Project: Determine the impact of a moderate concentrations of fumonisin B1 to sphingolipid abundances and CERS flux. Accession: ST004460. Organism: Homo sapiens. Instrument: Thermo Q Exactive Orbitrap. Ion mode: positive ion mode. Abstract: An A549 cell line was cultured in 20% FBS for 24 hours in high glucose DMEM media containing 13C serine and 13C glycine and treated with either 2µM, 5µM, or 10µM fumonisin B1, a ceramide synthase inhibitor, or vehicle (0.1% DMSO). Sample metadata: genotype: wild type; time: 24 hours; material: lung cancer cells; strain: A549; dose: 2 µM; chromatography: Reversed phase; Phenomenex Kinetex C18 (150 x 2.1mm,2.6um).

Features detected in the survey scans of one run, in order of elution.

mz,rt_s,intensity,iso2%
758.286,632,1.2e6,-
811.523,632,9.0e5,-
897.490,632,4.3e5,-
853.538,632,2.6e5,-
722.533,632,2.0e5,-
919.472,632,1.9e5,-
871.550,632,1.7e5,-
781.542,632,1.6e5,-
808.514,632,1.6e5,-
682.460,633,8.4e5,-
888.576,633,4.4e5,23
687.415,633,3.1e5,-
893.531,633,2.3e5,-
654.449,633,1.9e5,-
807.485,633,1.9e5,-
760.512,633,8.0e5,38
542.324,633,2.7e5,-
1181.753,633,2.7e5,-
798.278,633,1.6e5,-
787.523,634,1.8e6,11
809.504,634,4.6e5,-
782.495,634,1.9e5,-
769.499,634,1.6e5,-
750.565,634,5.2e5,-
608.465,635,6.1e5,-
776.580,635,5.0e5,-
784.513,635,3.8e5,-
872.529,635,4.0e5,-
804.612,635,3.2e5,-
909.550,635,3.0e5,-
649.519,636,1.4e6,10
774.281,636,1.1e6,-
791.308,636,8.3e5,-
931.532,636,6.6e5,-
746.250,636,2.5e5,-
744.234,636,2.3e5,-
796.263,636,1.6e5,-
828.565,636,1.9e6,13
926.576,636,1.2e6,19
690.507,636,5.6e5,-
